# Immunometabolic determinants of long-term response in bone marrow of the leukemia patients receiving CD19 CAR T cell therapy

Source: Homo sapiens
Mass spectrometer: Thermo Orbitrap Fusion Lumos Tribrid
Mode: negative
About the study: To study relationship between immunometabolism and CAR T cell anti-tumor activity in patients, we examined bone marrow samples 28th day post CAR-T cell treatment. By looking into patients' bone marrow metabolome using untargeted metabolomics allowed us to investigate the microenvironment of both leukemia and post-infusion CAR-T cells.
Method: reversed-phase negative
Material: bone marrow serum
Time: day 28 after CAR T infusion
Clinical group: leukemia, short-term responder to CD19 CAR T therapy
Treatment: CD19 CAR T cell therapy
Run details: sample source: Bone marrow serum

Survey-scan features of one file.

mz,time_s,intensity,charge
131.0713,405,6.3e5,-
684.2310,405,5.3e5,2
675.2491,405,4.7e5,2
1307.5399,405,4.2e5,1
672.2417,405,3.7e5,2
690.7136,405,2.7e5,2
695.2221,405,2.4e5,-
612.7457,405,2.3e5,-
378.0842,405,2.0e5,-
465.1165,405,1.9e5,-
243.1350,405,8.4e5,-
318.0655,405,2.5e5,-
249.0881,405,2.1e5,-
837.3278,406,5.2e5,1
217.1081,406,2.9e5,-
216.0335,406,2.8e5,-
564.2054,406,2.3e5,2
239.0021,408,3.8e5,-
205.8397,408,2.7e5,-
207.8367,408,2.6e5,-
456.2010,408,1.8e5,-
484.1764,408,7.8e5,2
991.3417,408,3.2e5,1
1013.3864,409,6.1e5,1
101.9410,409,1.8e5,-
613.2378,409,1.0e6,2
172.0980,409,2.6e5,-
740.2904,410,1.2e6,1
518.1492,410,7.6e5,1
540.1550,410,2.3e5,-
194.0459,411,3.2e5,-
351.0698,411,6.2e5,1
428.0052,411,2.5e5,-
391.0151,411,1.9e5,-
694.1817,412,4.0e5,1
626.2476,412,2.3e5,-
431.0987,412,2.1e5,-
510.1443,413,7.7e5,1
728.7688,414,5.1e5,2
877.2990,414,2.4e5,-
242.9435,414,2.0e5,-
170.0823,414,4.8e5,-
178.0146,414,3.1e5,-
373.1141,414,1.8e5,-
459.1512,415,3.2e5,-
497.2045,415,1.9e5,-
379.1610,415,4.9e5,-
563.7028,416,3.6e5,2
439.1612,416,7.6e5,1
219.8455,416,4.8e5,-
239.0020,416,2.7e5,-
285.9085,416,1.8e5,-
502.1280,417,3.1e5,-
170.8333,417,2.2e5,-
550.0892,417,1.9e5,-
262.0135,417,1.8e5,2
229.8743,418,2.6e5,-
488.1385,418,6.2e5,-
200.0387,418,5.8e5,-
185.0820,418,4.4e5,-
538.1389,419,1.1e6,1
525.0346,419,3.0e5,-
165.0557,419,7.1e5,1
447.0936,419,5.8e5,1
679.7798,419,3.7e5,2
273.0979,419,1.9e5,-
206.0822,420,6.0e5,-
207.0856,420,4.0e5,-
164.9273,420,1.9e5,-
173.0243,421,9.4e5,-
317.1144,421,9.3e5,-
490.0614,421,6.2e5,-
268.0046,421,5.3e5,-
624.1940,421,4.7e5,1
304.0211,421,4.7e5,1
273.1244,421,3.4e5,-
955.4895,421,3.0e5,1
144.9235,421,2.3e5,-
134.8946,421,2.1e5,-
226.0180,421,1.9e5,-
217.1081,421,5.0e5,1
378.0475,421,3.9e5,-
687.7097,422,9.4e5,2
692.2178,422,8.6e5,2
153.0193,422,7.5e5,1
683.2357,422,6.0e5,2
680.2279,422,4.9e5,2
703.2090,422,3.4e5,2
691.7201,422,2.6e5,-
698.7009,422,2.1e5,-
211.0975,423,5.5e5,-
277.0692,423,2.5e5,-
115.9207,423,3.7e5,-
146.9612,424,2.4e5,-
540.1350,424,9.6e5,1
158.0373,425,1.2e6,-
237.9941,425,7.2e5,-
239.9031,425,6.3e5,-
272.0540,425,5.8e5,-
158.0611,425,4.8e5,-
209.0042,425,4.7e5,-
351.1107,425,3.2e5,-
242.0129,425,3.1e5,-
539.2498,425,2.4e5,-
230.9559,425,2.2e5,-
739.2271,426,1.0e6,2
145.9309,426,1.0e6,-
1416.5307,426,9.9e5,1
722.2303,426,8.8e5,2
174.1929,426,7.9e5,-
746.7340,426,7.8e5,2
151.0708,426,7.4e5,-
718.2331,426,7.3e5,-
130.9925,426,7.0e5,-
127.0764,426,6.7e5,-
117.9287,426,6.4e5,-
317.0067,426,6.1e5,-
223.0200,426,5.9e5,-
178.2983,426,5.8e5,-
687.7648,426,5.5e5,2
224.0619,426,5.4e5,-
741.7191,426,4.8e5,-
721.2314,426,4.6e5,2
194.9886,426,4.5e5,-
174.3180,426,4.4e5,-
261.1341,426,4.2e5,-
257.0054,426,4.1e5,-
267.0095,426,4.0e5,-
121.0444,426,4.0e5,-
749.7178,426,3.9e5,2
745.7141,426,3.9e5,-
717.7333,426,3.9e5,-
179.0350,426,3.8e5,-
174.3227,426,3.8e5,-
162.9988,426,3.7e5,-
233.0043,426,3.6e5,-
176.9979,426,3.5e5,-
174.1977,426,3.5e5,-
144.9918,426,3.5e5,-
737.7341,426,3.5e5,2
246.0750,426,3.4e5,-
349.0130,426,3.2e5,-
100.9336,426,3.1e5,-
334.9973,426,3.0e5,-
754.6943,426,2.8e5,-
142.9925,426,2.8e5,-
289.0120,426,2.7e5,-
229.1082,426,2.6e5,-
271.0211,426,2.6e5,-
758.6960,426,2.5e5,-
200.9981,426,2.5e5,-
158.9874,426,2.5e5,-
682.1916,426,2.4e5,-
154.9743,426,2.4e5,-
367.0032,426,2.4e5,-
224.9990,426,2.3e5,-
714.7613,426,2.3e5,-
301.1297,426,2.3e5,-
209.9268,426,2.2e5,-
382.9978,426,2.2e5,-
333.0013,426,2.1e5,-
345.0011,426,2.1e5,-
173.0031,426,2.1e5,-
302.9909,426,2.0e5,-
174.4435,426,2.0e5,-
313.0319,426,2.0e5,-
195.0074,426,1.8e5,-
738.7271,427,7.0e5,1
299.0161,427,4.6e5,-
152.9969,427,2.7e5,-
233.9308,427,2.6e5,-
249.0190,427,2.6e5,-
231.9317,427,2.5e5,-
239.0147,427,2.4e5,-
753.2484,427,2.3e5,-
146.9875,427,2.2e5,-
281.0252,427,2.1e5,-
745.2094,427,2.1e5,-
164.9969,427,2.0e5,-
236.9992,427,1.9e5,-
393.0499,427,1.9e5,-
266.9896,427,1.9e5,-
173.0455,427,1.8e5,-
752.7102,427,1.8e5,-
741.2163,427,1.8e5,-
197.0819,427,9.9e5,-
378.0475,427,4.3e5,-
200.1292,427,2.3e5,-
251.0148,427,1.8e5,-
265.0844,428,2.1e5,-
317.1144,429,8.4e5,1
425.1458,429,7.4e5,-
414.9923,429,5.6e5,-
709.7625,429,4.5e5,-
270.0694,429,3.7e5,-
720.2476,429,3.6e5,-
378.0021,429,3.1e5,-
729.7282,429,2.8e5,2
260.0406,429,2.5e5,-
231.1237,429,1.9e5,-
507.1482,429,2.0e5,-
528.1347,431,1.2e6,1
524.1397,431,1.1e6,1
273.1243,431,4.2e5,-
255.1138,431,3.9e5,-
337.0388,431,3.3e5,-
202.0422,431,3.1e5,-
257.1506,431,2.0e5,-
520.1281,431,1.9e5,-
123.0451,431,7.8e5,1
208.9724,431,5.8e5,-
199.0976,431,2.2e5,-
438.0688,432,8.5e5,-
604.2322,432,6.6e5,2
461.1457,432,3.6e5,-
257.8191,432,2.7e5,-
255.8222,432,2.4e5,-
215.8684,432,2.0e5,-
573.1644,432,2.3e5,-
343.1398,433,3.1e5,-
257.1030,433,2.7e5,-
315.0987,433,2.0e5,-
644.1937,433,9.4e5,2
639.7193,433,9.4e5,2
640.3343,433,9.1e5,1
1258.4620,433,6.3e5,1
636.7116,433,5.2e5,2
173.0819,433,4.2e5,-
655.1849,433,3.3e5,2
659.6929,433,3.2e5,2
647.7030,433,3.1e5,2
178.2964,433,3.1e5,-
481.2445,433,2.1e5,-
543.2813,434,1.3e6,1
408.0584,434,9.8e5,1
682.6960,435,5.7e5,2
405.1770,435,4.0e5,-
449.2032,435,1.8e5,-
144.0455,437,7.1e5,-
245.1395,437,6.4e5,-
363.0756,437,2.5e5,-
159.1027,437,2.4e5,-
209.0795,438,4.1e5,-
125.0972,438,2.1e5,-
151.0401,438,7.2e5,1
189.1130,438,2.3e5,-
273.1245,439,4.4e5,-
255.1140,439,3.1e5,-
317.1144,439,2.5e5,-
297.0981,440,7.8e5,-
528.1352,440,2.7e5,-
332.9376,441,2.1e5,-
607.0008,441,6.9e5,1
375.0216,441,6.5e5,1
439.1616,441,6.4e5,1
340.9454,441,5.4e5,1
458.9744,441,4.7e5,1
802.1300,441,3.5e5,1
600.9837,441,3.3e5,-
266.9639,441,3.2e5,-
392.0485,441,2.4e5,-
807.0858,441,2.4e5,1
624.9639,441,2.2e5,-
482.9547,441,2.0e5,1
690.3175,441,1.9e5,-
377.9351,441,1.9e5,-
186.6562,441,1.9e5,-
412.9778,441,1.9e5,-
269.1508,442,6.4e5,1
722.1368,442,4.7e5,1
179.8829,442,3.9e5,-
260.9884,442,3.0e5,-
580.1277,442,2.8e5,-
816.9970,442,2.7e5,1
178.2958,442,2.6e5,-
297.9783,442,2.6e5,-
464.9911,442,2.2e5,-
491.9495,442,1.9e5,-
474.9466,442,1.8e5,-
316.9651,443,6.9e5,1
194.0457,443,5.3e5,-
319.0825,443,7.7e5,-
539.2502,443,4.5e5,-
449.1094,443,3.9e5,-
729.2801,443,3.1e5,1
244.9657,443,2.9e5,-
222.0485,443,1.9e5,-
207.0121,444,4.5e5,-
217.0176,444,3.1e5,-
243.1237,444,2.9e5,-
448.1618,445,4.9e5,-
168.9894,446,4.1e5,-
227.0925,446,4.0e5,-
331.1301,446,3.0e5,-
159.1027,447,4.9e5,-
178.9778,448,2.2e5,-
453.1769,448,1.0e6,1
203.0020,448,7.0e5,-
422.0653,448,6.8e5,1
378.0749,448,4.4e5,-
387.1661,448,2.7e5,-
445.2083,449,3.8e5,-
151.0765,449,3.6e5,-
283.1185,449,3.5e5,-
165.0921,450,1.9e5,-
199.0976,450,6.0e5,-
214.1448,450,5.4e5,-
477.2343,451,4.6e5,-
543.2811,451,4.0e5,-
245.1394,451,2.3e5,-
583.3126,452,2.9e5,-
329.1906,452,2.6e5,-
433.1143,452,2.6e5,-
385.1689,453,1.1e6,1
334.0489,453,1.0e6,1
137.0244,453,7.4e5,1
290.0590,453,2.1e5,-
541.2655,454,9.2e5,1
516.1334,455,6.4e5,1
530.1644,455,2.6e5,-
362.1071,456,5.9e5,-
331.1301,456,4.5e5,-
269.1506,456,3.9e5,-
138.0197,456,3.8e5,-
483.2600,456,3.6e5,-
525.2705,457,1.2e6,1
483.1510,457,2.9e5,-
534.1220,457,2.3e5,-
257.1394,458,3.4e5,-
196.9844,458,2.3e5,-
526.1123,458,2.2e5,-
239.9031,458,5.1e5,-
219.8455,458,2.3e5,-
433.2082,458,2.2e5,-
226.9949,459,7.5e5,-
180.9735,459,5.8e5,-
211.0000,459,5.7e5,-
206.9885,459,5.3e5,-
206.9726,459,4.2e5,-
146.9386,459,3.9e5,-
158.9786,459,3.8e5,-
188.9980,459,3.4e5,-
351.0181,459,2.8e5,-
233.9308,459,2.2e5,-
247.1371,459,1.9e5,-
256.9551,459,1.9e5,-
229.8743,459,1.8e5,-
115.9207,459,3.4e5,-
242.9435,459,2.1e5,-
344.0964,460,7.1e5,-
494.1934,460,3.2e5,-
202.0423,460,2.9e5,-
540.1349,460,7.0e5,-
387.1847,460,3.1e5,-
364.1028,460,3.0e5,-
171.1027,460,2.7e5,-
469.1716,460,1.9e5,-
239.0925,462,4.2e5,-
428.0523,462,3.8e5,-
223.0955,462,2.8e5,-
362.0802,462,5.3e5,-
225.8974,462,2.8e5,-
556.1296,463,1.2e6,1
464.3020,463,2.9e5,-
255.0663,463,2.5e5,-
193.0094,463,2.1e5,-
203.1108,464,2.2e5,-
549.2319,464,2.7e5,-
121.0444,465,3.4e5,-
213.1132,465,7.7e5,-
159.1027,465,3.6e5,-
474.1772,465,3.2e5,-
483.1509,466,6.8e5,1
350.0129,466,3.5e5,-
304.0073,466,2.0e5,-
489.0862,466,6.8e5,-
396.0948,466,5.0e5,-
241.0105,467,8.0e5,-
624.3396,467,4.4e5,1
331.1916,468,7.4e5,-
255.0261,468,3.7e5,-
600.2854,468,1.8e5,-
629.3549,469,9.9e5,1
405.1923,469,2.8e5,-
329.1760,469,2.3e5,-
130.0662,469,7.6e5,-
541.0787,469,6.5e5,-
469.1718,470,3.5e5,-
474.1772,470,3.5e5,-
228.1605,472,6.5e5,-
464.3019,472,6.8e5,-
389.0911,472,2.9e5,-
624.3394,472,2.6e5,-
479.2288,473,5.0e5,1
490.2660,473,2.8e5,-
253.1346,474,1.1e6,-
297.1245,474,2.5e5,-
432.0905,475,2.5e5,-
505.2656,475,6.1e5,-
232.9948,475,1.9e5,-
